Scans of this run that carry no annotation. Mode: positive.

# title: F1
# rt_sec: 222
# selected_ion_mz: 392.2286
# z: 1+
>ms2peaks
97.135: 15
101.120: 7
109.118: 7
111.144: 8
115.053: 10
123.046: 8
127.092: 9
131.121: 5
149.094: 6
157.132: 26
171.200: 7
262.156: 6
280.161: 5
315.186: 7
329.253: 9
332.287: 6
341.262: 11
356.341: 5
357.243: 25
373.270: 10
374.307: 54
375.199: 100
END

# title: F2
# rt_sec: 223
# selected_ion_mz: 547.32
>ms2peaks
284.899: 12
303.110: 13
357.118: 10
374.380: 11
417.186: 50
432.936: 9
443.183: 15
449.129: 12
459.316: 12
470.372: 19
487.132: 31
489.311: 31
501.500: 13
502.814: 11
503.485: 10
511.148: 19
512.279: 33
517.480: 9
529.177: 100
530.274: 88
536.535: 9
538.540: 18
END

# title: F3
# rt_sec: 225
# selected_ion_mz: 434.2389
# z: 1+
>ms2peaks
99.050: 20
101.082: 5
109.071: 6
111.039: 11
113.031: 10
123.040: 15
125.033: 5
137.023: 5
141.111: 9
157.087: 17
167.142: 6
169.088: 6
215.020: 9
304.170: 12
357.186: 13
371.143: 6
374.167: 9
383.361: 8
399.213: 37
415.414: 15
416.314: 33
417.217: 100
END

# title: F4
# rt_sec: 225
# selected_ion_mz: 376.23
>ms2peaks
95.085: 6
97.065: 37
99.044: 100
99.080: 7
101.060: 17
109.065: 8
111.044: 8
111.081: 7
113.060: 22
115.075: 40
123.081: 15
125.060: 9
127.076: 4
131.071: 4
141.091: 16
142.099: 27
157.086: 39
169.086: 12
245.880: 3
256.870: 3
306.671: 3
359.161: 4
END

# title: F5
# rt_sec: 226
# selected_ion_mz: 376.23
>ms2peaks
97.122: 11
99.083: 37
101.112: 5
109.141: 4
111.133: 7
113.046: 8
115.072: 5
123.128: 8
125.157: 4
141.166: 4
157.044: 52
169.180: 8
171.108: 4
299.157: 10
300.947: 5
313.315: 4
316.239: 4
325.329: 4
341.211: 39
357.440: 4
358.424: 28
359.202: 100
END

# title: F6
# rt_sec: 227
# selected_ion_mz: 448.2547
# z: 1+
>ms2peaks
99.029: 16
101.043: 7
109.078: 9
111.063: 7
113.039: 13
115.144: 17
123.031: 11
137.109: 7
141.146: 10
157.000: 14
169.091: 24
171.146: 6
187.119: 6
204.183: 9
301.212: 6
318.190: 34
371.254: 15
388.328: 6
413.149: 31
429.456: 9
430.389: 30
431.250: 100
END

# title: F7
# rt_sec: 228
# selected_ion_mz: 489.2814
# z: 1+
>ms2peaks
255.139: 11
321.161: 10
359.244: 15
369.154: 9
377.287: 11
385.278: 12
389.311: 12
401.295: 21
412.388: 10
415.201: 10
417.331: 8
429.113: 34
431.285: 19
443.312: 14
445.371: 11
453.276: 19
454.373: 35
470.885: 46
471.509: 86
472.319: 99
480.835: 100
481.511: 16
END

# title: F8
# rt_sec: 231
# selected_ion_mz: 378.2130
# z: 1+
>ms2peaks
85.074: 14
97.087: 33
98.999: 63
101.056: 21
113.080: 26
115.104: 39
123.041: 26
125.124: 9
139.049: 11
141.062: 16
142.165: 12
157.027: 49
159.131: 10
248.150: 24
256.969: 9
311.213: 9
318.182: 16
343.287: 21
359.663: 20
360.404: 73
361.183: 92
378.213: 100
END

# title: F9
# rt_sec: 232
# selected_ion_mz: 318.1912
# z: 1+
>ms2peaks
95.091: 4
97.105: 12
99.074: 22
101.090: 6
109.102: 6
113.087: 8
115.077: 7
123.119: 5
125.158: 4
127.102: 5
141.077: 5
153.142: 2
155.134: 5
157.043: 37
169.074: 11
183.166: 3
203.114: 3
241.192: 3
243.031: 10
283.184: 11
300.351: 10
301.175: 100
END

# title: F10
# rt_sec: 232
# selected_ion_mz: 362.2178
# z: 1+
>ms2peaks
97.050: 10
99.057: 17
101.063: 11
111.142: 7
113.027: 11
115.059: 9
123.083: 7
141.111: 4
157.092: 11
171.150: 3
215.171: 3
232.196: 7
243.226: 3
271.138: 6
287.121: 3
302.114: 7
317.203: 5
326.394: 5
327.145: 11
343.292: 4
344.267: 22
345.202: 100
END

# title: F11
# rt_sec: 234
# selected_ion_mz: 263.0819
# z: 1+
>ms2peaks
113.121: 3
132.154: 95
135.110: 3
137.154: 3
146.172: 3
151.184: 4
153.176: 2
165.139: 3
167.111: 8
175.122: 3
187.223: 3
189.197: 3
203.192: 11
205.085: 9
217.149: 14
219.135: 4
221.146: 6
227.192: 9
235.174: 6
245.180: 96
246.146: 4
263.086: 100
END

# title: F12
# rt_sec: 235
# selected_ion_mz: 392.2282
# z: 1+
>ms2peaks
97.071: 17
99.070: 30
101.047: 8
111.128: 13
113.002: 29
115.055: 13
123.033: 12
127.037: 11
137.035: 9
141.149: 10
149.124: 11
157.103: 26
171.129: 10
262.160: 10
315.048: 8
329.064: 21
332.265: 12
341.145: 10
356.248: 9
357.176: 36
374.332: 59
375.259: 100
END

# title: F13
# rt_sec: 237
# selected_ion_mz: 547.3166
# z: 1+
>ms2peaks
303.233: 10
315.219: 8
327.193: 9
343.266: 10
361.255: 7
416.449: 8
417.239: 37
449.187: 10
459.431: 20
471.425: 10
473.311: 10
487.341: 24
489.309: 24
500.590: 9
501.465: 11
503.373: 10
511.401: 12
512.427: 31
528.701: 26
529.466: 100
530.317: 76
538.373: 15
END

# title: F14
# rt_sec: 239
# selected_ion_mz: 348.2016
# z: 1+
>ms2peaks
97.089: 8
99.061: 5
113.064: 6
115.033: 4
121.155: 4
123.121: 7
127.129: 4
139.168: 4
155.123: 7
157.066: 10
169.029: 11
229.119: 8
255.125: 3
271.100: 7
273.145: 3
288.262: 7
297.275: 4
306.284: 5
312.240: 5
313.135: 25
330.240: 49
331.163: 100
END

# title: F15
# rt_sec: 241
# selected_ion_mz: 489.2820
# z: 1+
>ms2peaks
169.106: 6
299.136: 6
329.185: 8
331.127: 6
357.195: 7
359.134: 23
361.306: 6
369.211: 7
391.117: 10
401.198: 16
415.378: 7
429.279: 15
431.289: 16
443.340: 13
445.356: 9
453.256: 6
454.242: 25
471.285: 100
472.243: 66
477.699: 9
480.810: 93
481.434: 6
END

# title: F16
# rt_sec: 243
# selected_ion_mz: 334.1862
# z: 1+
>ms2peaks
97.129: 27
99.117: 17
101.137: 30
109.032: 15
111.106: 13
113.130: 25
115.117: 29
127.163: 7
131.091: 7
149.043: 16
155.149: 8
156.982: 25
167.139: 18
169.157: 27
171.111: 28
187.181: 8
271.175: 8
288.297: 9
299.234: 13
306.324: 8
316.265: 35
317.151: 100
END

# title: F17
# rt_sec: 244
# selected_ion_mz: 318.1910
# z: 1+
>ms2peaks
95.086: 7
97.065: 43
99.044: 100
101.060: 12
109.065: 6
109.101: 3
111.044: 4
111.081: 6
113.060: 7
115.075: 32
123.081: 7
125.060: 5
127.075: 4
137.096: 3
141.091: 7
143.070: 3
145.050: 5
157.086: 37
165.092: 4
169.086: 6
301.166: 3
318.191: 7
END

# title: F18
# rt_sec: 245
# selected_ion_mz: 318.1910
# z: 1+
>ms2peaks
95.128: 5
97.068: 15
99.077: 21
101.080: 6
109.104: 7
111.073: 3
113.125: 7
115.090: 6
125.152: 5
127.074: 4
141.067: 5
143.060: 3
155.045: 5
157.071: 39
165.130: 4
169.088: 12
171.089: 3
183.147: 5
243.142: 8
283.145: 11
300.308: 11
301.155: 100
END

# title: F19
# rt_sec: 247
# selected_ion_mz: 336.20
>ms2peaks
97.065: 90
99.044: 60
101.060: 57
113.059: 49
122.993: 33
123.081: 62
131.071: 50
138.069: 36
143.185: 30
164.107: 78
222.150: 40
269.980: 34
276.167: 46
318.171: 65
318.210: 100
END

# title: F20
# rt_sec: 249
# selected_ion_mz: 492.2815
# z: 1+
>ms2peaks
111.118: 13
113.028: 15
115.082: 11
123.109: 17
137.159: 9
139.101: 8
141.024: 8
157.059: 17
319.319: 9
345.246: 7
362.140: 30
415.187: 14
417.200: 8
432.303: 31
441.229: 8
448.391: 8
456.355: 7
457.248: 37
473.375: 11
474.318: 73
475.211: 100
483.706: 13
END

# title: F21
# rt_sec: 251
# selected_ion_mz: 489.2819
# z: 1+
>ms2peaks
195.137: 5
197.164: 6
227.044: 6
297.358: 6
326.890: 6
333.285: 6
359.246: 16
361.407: 8
369.367: 5
375.269: 7
401.312: 17
412.291: 5
413.331: 6
414.957: 6
429.252: 20
431.181: 15
445.308: 8
452.973: 12
454.280: 19
471.276: 100
472.259: 85
480.841: 94
END

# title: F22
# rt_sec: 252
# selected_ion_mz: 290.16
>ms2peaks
99.044: 2
101.060: 9
109.065: 3
111.044: 5
113.060: 4
121.101: 3
123.081: 3
127.076: 24
139.112: 9
157.123: 4
167.107: 19
169.086: 100
181.123: 3
185.118: 18
209.117: 6
215.091: 2
219.102: 3
227.128: 43
237.112: 10
255.123: 11
273.134: 21
290.159: 17
END

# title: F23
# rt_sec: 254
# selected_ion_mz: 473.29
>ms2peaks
197.178: 8
211.087: 10
213.097: 7
255.079: 9
267.192: 11
269.153: 12
283.140: 9
325.167: 8
341.286: 11
343.193: 18
369.210: 11
385.107: 20
399.240: 12
413.147: 22
415.257: 17
417.313: 17
427.245: 12
437.151: 18
438.316: 18
455.180: 100
456.299: 85
464.763: 9
END

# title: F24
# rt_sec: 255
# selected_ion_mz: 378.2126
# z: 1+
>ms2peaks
85.096: 14
97.057: 37
99.108: 68
101.100: 18
109.147: 16
111.040: 32
113.001: 29
115.128: 49
123.079: 26
141.085: 28
155.166: 19
157.040: 67
159.071: 13
231.158: 17
248.198: 30
301.206: 18
318.237: 29
327.055: 14
342.399: 16
343.195: 36
360.219: 89
361.156: 100
END

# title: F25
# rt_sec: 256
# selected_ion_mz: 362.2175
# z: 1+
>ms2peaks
97.060: 17
99.111: 21
101.141: 9
109.060: 4
111.144: 10
113.131: 17
115.071: 11
121.088: 4
123.156: 8
153.137: 6
157.017: 19
181.156: 6
232.217: 4
285.252: 6
287.127: 4
295.275: 6
302.352: 5
327.209: 10
343.315: 5
344.278: 20
345.134: 100
345.785: 6
END

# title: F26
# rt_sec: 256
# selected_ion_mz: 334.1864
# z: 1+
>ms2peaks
99.136: 20
101.133: 34
109.061: 7
111.015: 14
112.954: 12
115.078: 22
123.141: 11
125.006: 7
131.074: 7
149.134: 6
157.043: 13
167.135: 10
169.038: 35
171.080: 32
204.243: 6
257.203: 8
267.170: 8
274.147: 6
299.136: 17
316.185: 40
317.143: 100
334.184: 58
END

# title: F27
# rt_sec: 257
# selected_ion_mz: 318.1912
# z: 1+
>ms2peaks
97.076: 11
99.036: 17
101.123: 6
109.037: 6
113.028: 7
115.081: 7
123.139: 3
125.052: 4
127.087: 4
137.141: 3
141.032: 4
142.995: 3
155.182: 3
156.994: 31
165.079: 3
169.104: 7
183.103: 4
203.100: 4
241.104: 3
243.023: 5
283.116: 8
301.066: 100
END

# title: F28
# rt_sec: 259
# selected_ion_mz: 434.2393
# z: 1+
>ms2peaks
97.048: 12
99.053: 18
109.047: 9
111.123: 9
113.041: 12
115.069: 7
123.135: 11
125.146: 6
127.146: 8
137.153: 6
139.077: 7
141.012: 7
157.066: 16
169.092: 7
304.255: 10
357.251: 7
374.217: 7
383.296: 8
399.224: 34
415.234: 14
416.386: 40
417.219: 100
END

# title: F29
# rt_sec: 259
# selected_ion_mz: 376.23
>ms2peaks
97.119: 13
99.036: 39
101.114: 4
111.052: 5
113.120: 5
115.059: 7
123.097: 7
125.114: 4
127.114: 3
141.124: 6
157.083: 56
169.141: 7
171.045: 4
213.263: 3
241.206: 4
299.208: 6
316.309: 7
325.224: 4
341.132: 41
357.413: 5
358.360: 20
359.195: 100
END

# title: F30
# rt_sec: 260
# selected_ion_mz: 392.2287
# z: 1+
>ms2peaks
97.088: 18
99.078: 29
101.134: 12
111.076: 10
113.082: 24
115.109: 14
123.073: 13
125.127: 9
149.098: 12
157.046: 30
169.072: 9
171.159: 13
262.126: 8
315.212: 7
329.194: 14
332.259: 8
334.258: 7
341.092: 10
356.235: 8
357.133: 33
374.363: 76
375.209: 100
END

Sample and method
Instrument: LTQ Velos ETD
Sample: method: LC-MS/MS lipidomics positive mode; run type: blank
Data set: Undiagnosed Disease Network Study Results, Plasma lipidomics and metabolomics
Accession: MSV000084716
